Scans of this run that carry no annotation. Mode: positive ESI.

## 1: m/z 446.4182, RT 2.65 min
59.0616/0.01
100.1126/0.37
446.4220/1.00

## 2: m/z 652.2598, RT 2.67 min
184.0820/0.04
579.2245/0.23
635.2525/0.08
635.2888/1.00

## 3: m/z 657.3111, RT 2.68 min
396.0974/0.03
526.1837/0.03
527.1807/0.04
528.1856/0.04
581.2412/0.02
581.2649/0.04
582.2527/0.08
583.2178/0.03
583.2492/0.13
584.2465/0.33
637.3068/0.11
638.3118/0.06
639.3105/0.14
640.3153/1.00

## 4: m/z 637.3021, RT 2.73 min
337.0250/0.05
393.0846/0.05
469.1175/0.03
525.1827/0.14
581.2434/0.48
637.3054/1.00

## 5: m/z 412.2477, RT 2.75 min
55.0589/0.06
83.0850/0.11
100.1141/1.00
133.0619/0.07
134.0700/0.08
289.9424/0.04
412.2524/0.99

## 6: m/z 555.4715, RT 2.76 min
59.0630/0.13
100.1125/0.09
420.1761/0.02
421.2005/0.10
452.2578/0.02
497.3511/0.03
511.2588/0.03
537.3420/0.02
538.4223/0.06
555.4722/1.00

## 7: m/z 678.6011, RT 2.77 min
100.1118/0.22
124.9995/0.06
184.0742/1.00
315.1896/0.03
561.4777/0.04
617.1724/0.02
618.1639/0.12
618.1824/0.19
618.4547/0.11
642.4632/0.04
642.4904/0.12
643.5049/0.04
676.3040/0.04
678.5920/0.63

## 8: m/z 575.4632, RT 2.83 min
100.1087/0.03
271.2051/0.04
277.2193/0.02
279.1143/0.15
321.0262/0.13
335.1746/0.13
377.0911/0.44
431.3521/0.03
433.1539/1.00
521.4346/0.03
539.4343/0.04
557.4573/0.22
575.4695/0.54

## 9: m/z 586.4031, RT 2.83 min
100.1165/0.02
279.2365/0.21
487.2414/0.05
487.2600/0.05
525.2115/0.24
525.2332/0.34
526.2504/1.00
526.2801/0.24
541.2565/0.83
569.4880/0.49

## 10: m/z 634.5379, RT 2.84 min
59.0635/1.00
100.1131/0.46
101.1172/0.40
102.1240/0.26
103.1342/0.37
119.0841/0.58
184.0719/0.61
352.1927/0.23
433.1612/0.44
533.2688/0.35
534.2870/0.42
535.2820/0.94
543.1261/0.21
574.3636/0.22

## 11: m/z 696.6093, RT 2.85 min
59.0626/0.02
83.0863/0.01
100.1129/0.18
184.0704/0.01
281.2482/0.03
299.2533/0.01
309.2835/0.02
317.2699/0.04
356.2128/0.01
581.5444/0.02
597.5118/0.02
636.3856/0.01
636.4573/0.09
696.6157/1.00

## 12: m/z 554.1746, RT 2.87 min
73.0483/0.03
207.0324/0.13
223.0635/0.27
267.0002/0.25
281.0507/0.26
297.0826/0.06
341.0194/0.04
355.0704/0.85
371.0997/1.00
445.1219/0.03
519.1434/0.06
537.1484/0.08
554.1745/0.25

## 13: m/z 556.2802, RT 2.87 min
159.0799/0.18
223.0632/0.19
225.0611/0.16
267.0034/0.17
268.9992/0.16
281.0519/0.16
283.0477/0.22
355.0754/0.25
356.0706/0.16
357.0689/0.75
371.1010/0.38
372.1047/0.18
373.1010/1.00
539.2554/0.88

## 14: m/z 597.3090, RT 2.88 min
59.0624/0.16
60.0697/0.01
245.2210/0.01
317.2639/0.01
321.2851/0.01
455.1151/0.01
455.1480/0.09
537.2518/0.01
537.2825/0.02
561.4818/0.02
562.4890/0.07
579.4865/0.02
580.5144/0.01
597.3099/1.00

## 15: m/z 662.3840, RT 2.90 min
88.0779/0.10
88.1123/0.87
377.1029/0.41
433.1459/1.00
520.2204/0.24
617.1686/0.27
617.1931/0.66
618.1816/0.40

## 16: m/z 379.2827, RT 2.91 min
84.0809/0.02
100.1087/0.01
154.9291/0.05
196.9454/0.06
202.0473/0.02
214.9536/0.22
256.9676/0.03
256.9936/0.02
258.9548/0.12
279.0905/0.02
279.1042/0.01
280.0965/0.11
379.2841/1.00

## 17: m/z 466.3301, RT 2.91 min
209.0301/0.02
224.0678/0.10
294.3165/0.24
312.3315/0.02
423.2794/0.02
448.3140/0.31
466.3247/1.00

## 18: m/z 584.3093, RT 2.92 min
107.0521/0.08
131.0815/0.06
159.0807/0.25
175.0140/0.05
201.1336/0.11
231.0632/0.06
355.0784/0.07
357.0659/0.10
371.0994/0.12
373.1036/0.37
483.1896/0.07
539.2172/0.09
539.2590/1.00
584.3172/0.59

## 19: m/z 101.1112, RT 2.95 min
53.0412/0.03
54.0539/0.01
55.0586/0.21
56.0616/0.32
59.0642/0.23
60.0474/0.05
83.0844/0.02
83.0938/0.02
84.0913/0.40
101.1136/1.00

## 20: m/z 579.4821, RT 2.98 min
59.0624/0.04
119.0857/0.10
120.0883/0.05
121.0952/0.03
264.1256/0.03
414.1893/0.04
519.1757/0.03
534.2831/0.34
543.4665/0.03
543.4832/0.03
561.4653/0.12
561.4887/0.21
562.2646/0.11
579.4898/1.00

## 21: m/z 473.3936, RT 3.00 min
59.0603/0.10
59.0698/0.03
88.0772/0.39
88.1161/0.41
473.3914/1.00

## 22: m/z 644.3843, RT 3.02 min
100.1115/0.10
119.0820/0.03
133.1011/0.04
135.0836/0.04
183.0391/0.14
229.0027/0.27
379.1110/0.10
435.1708/1.00
545.2793/0.57
545.3123/0.09
584.2872/0.04
644.3879/0.92

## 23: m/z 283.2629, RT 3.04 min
93.0737/0.05
102.9689/0.86
114.9637/1.00
126.0686/0.18
162.9892/0.62
163.0231/0.48
171.0263/0.14
177.1632/0.07
223.0774/0.08
283.2592/0.63

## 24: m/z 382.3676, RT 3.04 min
88.1150/0.06
100.1130/0.81
127.0912/0.04
213.1245/0.28
259.9754/0.15
283.1343/0.11
324.2210/0.06
340.1886/0.12
347.2299/0.12
382.3659/1.00

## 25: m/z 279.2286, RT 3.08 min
54.9898/0.04
98.9763/1.00
121.0277/0.05
149.0231/0.54
158.9969/0.55
159.0332/0.53
173.0519/0.04
201.0471/0.43
205.0859/0.06
219.0173/0.02
219.0543/0.23
219.0914/0.15

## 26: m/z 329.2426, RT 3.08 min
98.9846/0.22
174.9954/0.06
176.9902/0.08
197.0856/0.02
251.0004/0.04
252.9999/0.08
329.2430/1.00

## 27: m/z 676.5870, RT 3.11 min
100.1132/0.08
184.0753/0.03
317.1855/0.02
330.2461/0.02
367.2873/0.02
557.1549/0.06
557.1765/0.08
616.1780/1.00
616.3915/0.02
616.4231/0.10
616.4572/0.04
616.4966/0.02
617.1889/0.03
676.5891/0.31

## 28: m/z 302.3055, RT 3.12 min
267.1492/0.22
302.3057/1.00

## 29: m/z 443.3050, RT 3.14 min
309.2104/0.48
323.2262/1.00
353.2214/0.03
383.2447/0.16
383.2806/0.04

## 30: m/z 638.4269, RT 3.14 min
59.0624/0.15
419.2252/0.02
433.1421/0.02
475.3052/0.03
526.2049/0.02
527.0243/0.03
543.0519/0.03
581.2352/0.07
582.2454/0.16
582.2855/0.02
593.3483/0.09
621.3046/0.11
621.3742/0.04
638.4291/1.00

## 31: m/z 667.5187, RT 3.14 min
88.0807/0.01
309.2100/0.27
323.2251/0.21
327.2171/0.01
341.2400/0.01
365.2361/0.01
383.2445/0.05
607.4131/0.02
607.4946/0.16
667.5173/1.00

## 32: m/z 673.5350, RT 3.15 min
329.2434/1.00
367.2821/0.16
389.2631/0.08
613.5107/0.03
673.5337/0.50

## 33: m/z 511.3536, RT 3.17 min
59.0642/0.27
184.0768/0.06
455.1285/0.17
511.3506/1.00

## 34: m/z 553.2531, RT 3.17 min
184.0756/0.03
419.1913/0.05
553.2542/1.00

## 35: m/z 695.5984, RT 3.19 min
350.3079/0.03
351.3084/1.00
580.5387/0.10
635.3886/0.03
635.4608/0.08
695.6003/0.34

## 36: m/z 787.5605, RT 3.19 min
309.2139/0.17
383.2435/0.08
401.2585/0.03
443.2601/1.00
443.3348/0.04
475.2876/0.06
503.1878/0.03
635.5058/0.08
653.5038/0.04
667.5128/0.06
667.5373/0.04
727.4710/0.06
727.5444/0.34
787.5709/0.43

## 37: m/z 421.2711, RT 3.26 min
113.0006/0.29
169.0251/0.74
198.9579/0.07
257.0034/0.30
278.1125/0.07
298.0091/0.15
298.9378/0.13
300.9945/0.15
314.0142/0.15
326.0432/0.11
338.9777/0.05
361.0132/0.10
361.0352/0.06
421.2708/1.00

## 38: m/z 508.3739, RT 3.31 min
88.0772/0.50
88.1132/1.00
100.1127/0.03
236.1414/0.02
355.0775/0.05
374.1980/0.05
379.1698/0.05
491.2448/0.06
491.2965/0.03

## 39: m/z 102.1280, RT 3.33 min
57.0736/0.02
58.0682/0.09
60.0478/0.86
60.0695/0.02
60.0846/0.13
72.0833/0.02
74.0993/0.06
102.1297/1.00

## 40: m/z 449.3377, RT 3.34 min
59.0618/0.27
59.0692/0.07
449.3369/1.00

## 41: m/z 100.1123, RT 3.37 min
53.0413/0.04
55.0577/1.00
83.0880/0.81
100.1147/0.74

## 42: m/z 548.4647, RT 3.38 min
119.0862/0.33
133.0644/0.09
135.0781/0.05
157.0965/0.05
251.1910/0.03
263.1289/0.12
279.2350/0.11
397.1992/0.08
411.1677/0.04
411.1941/0.04
488.2424/0.08
531.2737/1.00
531.4442/0.08
548.4684/0.23

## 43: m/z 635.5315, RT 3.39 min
59.0643/0.21
337.1912/0.07
355.2210/0.34
438.1905/0.17
575.3030/0.14
600.3003/0.10
635.5337/1.00

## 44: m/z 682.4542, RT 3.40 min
59.0653/0.19
119.0856/0.18
133.0632/0.23
237.1639/0.22
279.1314/0.16
531.2681/0.40
531.2953/0.12
545.2584/0.17
581.2953/0.22
637.2971/0.28
637.3335/1.00
665.3037/0.09
665.3588/0.37
682.4514/0.87

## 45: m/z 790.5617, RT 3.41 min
59.0645/0.01
177.0907/0.01
184.0742/0.13
653.3569/0.01
772.5328/0.08
772.5580/0.11
787.9944/0.01
790.5554/1.00

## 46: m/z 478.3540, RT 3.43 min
88.0771/0.23
88.1130/1.00
149.0189/0.03

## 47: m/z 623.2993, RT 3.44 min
59.0641/1.00
481.2152/0.09

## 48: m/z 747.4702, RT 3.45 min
163.1112/0.06
177.0924/0.05
276.0954/0.12
382.1485/0.03
400.1523/0.05
438.2046/0.15
506.1884/0.35
562.2523/0.40
618.3136/1.00
674.3790/0.18
674.4089/0.08
730.4333/0.20
730.4594/0.09
747.4703/0.44

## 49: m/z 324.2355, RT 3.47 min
69.0729/0.05
112.0767/0.22
123.1132/0.01
123.1226/0.01
146.0625/0.11
186.0912/0.01
324.2354/1.00

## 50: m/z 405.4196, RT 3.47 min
131.0081/0.03
177.1004/0.07
304.1671/0.15
405.4140/1.00

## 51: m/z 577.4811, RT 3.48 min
119.0870/0.20
120.0901/0.10
134.0668/0.07
293.2513/0.08
391.3573/0.27
398.2083/0.11
405.3726/0.07
478.2021/0.19
531.2714/0.09
532.2760/0.76
541.4566/0.07
559.4760/0.59
560.4756/0.07
577.4790/1.00

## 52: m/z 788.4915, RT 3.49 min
184.0714/1.00
301.2070/0.07
726.2756/0.41
726.3174/0.15
728.2815/0.15
728.3291/0.10
728.3699/0.62
770.5803/0.21

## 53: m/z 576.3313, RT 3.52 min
119.0846/0.29
133.0643/0.07
263.1251/0.05
307.1170/0.04
397.1956/0.11
397.2167/0.06
411.1842/0.06
417.1516/0.05
516.2145/0.02
531.2725/1.00
559.4695/0.10
576.3311/0.83

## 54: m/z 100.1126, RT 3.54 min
53.0412/0.03
55.0577/1.00
83.0878/0.76
100.1148/0.72

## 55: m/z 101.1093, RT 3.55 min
55.0559/0.19
56.0596/0.37
59.0630/0.15
60.0537/0.02
60.0887/0.01
83.0894/0.03
84.0897/0.38
101.1112/1.00

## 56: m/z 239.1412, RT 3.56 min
110.0229/0.09
127.0484/0.06
152.0714/0.08
154.0912/0.04
163.0790/0.36
169.0962/0.07
170.0796/0.18
197.0893/0.24
239.1440/1.00

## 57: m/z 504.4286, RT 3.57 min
88.0776/0.04
88.1121/0.07
133.0642/0.10
164.0849/0.03
324.2381/0.03
384.2567/0.03
428.3320/0.03
428.3679/1.00
446.3772/0.41
446.3975/0.06
504.4341/0.63

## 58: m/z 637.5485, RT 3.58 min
59.0625/0.19
393.0934/0.16
517.3106/0.11
525.1913/0.21
566.2711/0.11
575.4079/0.03
577.4122/0.11
578.3691/0.06
581.2262/0.06
581.2477/0.67
581.2902/0.08
601.4251/0.14
637.5479/1.00

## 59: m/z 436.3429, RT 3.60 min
100.1146/0.04
149.0223/0.58
167.0324/0.21
212.0781/0.08
279.1501/0.09
391.2826/0.65
436.3401/1.00

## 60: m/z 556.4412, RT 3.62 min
89.0631/0.01
133.0624/0.02
133.0914/0.03
177.0920/0.19
177.1185/0.04
371.2295/0.38
371.2497/0.04
457.2751/0.07
539.2493/0.04
539.4321/0.13
556.4362/1.00

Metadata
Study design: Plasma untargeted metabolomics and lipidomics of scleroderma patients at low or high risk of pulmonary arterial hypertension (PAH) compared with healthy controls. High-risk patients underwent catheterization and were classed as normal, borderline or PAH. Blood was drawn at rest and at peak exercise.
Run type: pooled QC
Method: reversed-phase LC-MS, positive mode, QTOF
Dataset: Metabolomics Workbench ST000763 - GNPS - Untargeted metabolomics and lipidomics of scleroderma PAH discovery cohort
